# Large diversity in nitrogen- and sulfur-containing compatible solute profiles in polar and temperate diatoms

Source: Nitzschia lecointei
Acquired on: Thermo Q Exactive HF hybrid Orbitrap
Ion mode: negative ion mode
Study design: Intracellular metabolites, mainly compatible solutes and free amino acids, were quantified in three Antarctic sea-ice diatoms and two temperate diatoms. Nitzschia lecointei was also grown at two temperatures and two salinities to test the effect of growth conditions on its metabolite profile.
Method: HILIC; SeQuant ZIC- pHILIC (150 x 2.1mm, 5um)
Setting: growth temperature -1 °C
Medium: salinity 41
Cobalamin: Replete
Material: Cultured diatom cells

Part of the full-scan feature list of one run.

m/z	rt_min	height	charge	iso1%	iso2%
187.062	14.13	3.6e5	-	-	-
189.078	14.13	3.2e5	-	-	-
255.233	14.13	3.2e5	-	-	-
146.035	14.13	2.8e5	-	-	-
121.040	14.13	2.7e5	-	-	-
111.019	14.13	2.2e5	-	-	-
133.040	14.13	2.1e5	-	-	-
202.073	14.13	1.8e5	-	-	-
119.024	14.13	1.8e5	-	-	-
190.073	14.13	1.8e5	-	-	-
216.089	14.13	1.3e5	-	-	-
165.078	14.13	1.2e5	-	-	-
110.043	14.13	1.2e5	-	-	-
203.093	14.13	1.1e5	-	-	-
129.018	14.15	1.6e5	-	-	-
159.067	14.17	4.7e5	-	-	-
150.066	14.17	4.0e5	-	-	-
125.035	14.17	2.8e5	-	-	-
160.051	14.17	2.1e5	-	-	-
189.040	14.17	1.9e5	-	-	-
123.901	14.17	7.3e4	-	-	-
163.062	14.18	4.8e5	-	-	-
138.066	14.18	3.4e5	-	-	-
137.035	14.18	2.8e5	-	-	-
96.056	14.18	2.0e5	-	-	-
127.050	14.18	1.2e5	-	-	-
227.425	14.20	1.9e5	-	-	-
173.008	14.20	1.7e5	-	-	-
305.069	14.23	2.5e5	-	-	-
228.070	14.23	1.2e5	-	-	-
339.904	14.25	9.7e4	-	-	-
61.036	14.28	2.5e5	-	-	-
249.970	14.28	1.6e5	-	-	-
87.019	14.28	1.0e5	-	-	-
79.956	14.30	3.9e5	-	-	-
61.027	14.30	2.8e5	-	-	-
213.074	14.30	2.3e5	-	-	-
114.935	14.30	1.2e5	-	-	-
97.958	14.33	6.1e5	-	-	-
249.977	14.33	4.1e5	-	-	-
301.163	14.33	4.0e5	-	-	-
85.028	14.33	1.0e5	-	-	-
88.003	14.34	1.2e5	-	-	-
175.024	14.36	2.7e5	-	-	-
209.009	14.36	1.9e5	-	-	-
96.976	14.36	1.5e5	-	-	-
61.009	14.38	1.6e5	-	-	-
172.976	14.38	1.0e5	-	-	-
237.125	14.38	9.8e4	-	-	-
65.013	14.41	5.2e5	-	-	-
76.969	14.41	4.2e5	-	-	-
65.997	14.41	2.4e5	-	-	-
214.081	14.41	2.2e5	-	-	-
97.040	14.41	1.6e5	-	-	-
84.008	14.41	1.4e5	-	-	-
123.019	14.41	1.3e5	-	-	-
60.967	14.42	6.1e5	-	-	-
111.019	14.42	1.8e5	-	-	-
234.872	14.42	1.3e5	-	-	-
133.013	14.42	8.3e4	-	-	-
90.009	14.44	7.3e5	-	-	-
118.040	14.44	7.2e5	-	-	-
133.051	14.44	5.2e5	-	-	-
147.067	14.44	3.9e5	-	-	-
144.056	14.44	2.8e5	-	-	-
161.046	14.44	2.8e5	-	-	-
210.078	14.44	1.9e5	-	-	-
135.055	14.44	1.8e5	-	-	-
818.765	14.44	1.3e5	-	-	-
166.061	14.44	1.2e5	-	-	-
184.062	14.44	1.2e5	-	-	-
818.263	14.47	3.0e5	-	-	-
240.871	14.47	2.1e5	-	-	-
234.923	14.47	1.3e5	-	-	-
115.075	14.47	9.8e4	-	-	-
96.056	14.48	1.1e5	-	-	-
61.016	14.52	4.1e5	-	-	-
61.006	14.52	1.3e5	-	-	-
96.976	14.52	1.2e5	-	-	-
236.870	14.52	9.5e4	-	-	-
117.018	14.53	1.9e5	-	-	-
237.871	14.53	1.7e5	-	-	-
160.051	14.53	1.4e5	-	-	-
107.037	14.53	1.3e5	-	-	-
108.056	14.53	1.3e5	-	-	-
238.870	14.55	1.6e5	-	-	-
115.039	14.55	1.3e5	-	-	-
899.289	14.56	1.9e5	-	-	-
97.958	14.58	3.0e5	-	-	-
301.163	14.58	2.9e5	-	-	-
386.034	14.60	3.5e5	-	-	-
60.979	14.60	2.7e5	-	-	-
123.901	14.60	1.1e5	-	-	-
206.163	14.60	1.0e5	-	-	-
194.905	14.61	2.1e5	-	-	-
242.904	14.63	8.2e4	-	-	-
92.049	14.64	2.1e5	-	-	-
132.029	14.64	8.6e4	-	-	-
899.791	14.66	1.3e5	-	-	-
72.008	14.66	1.2e5	-	-	-
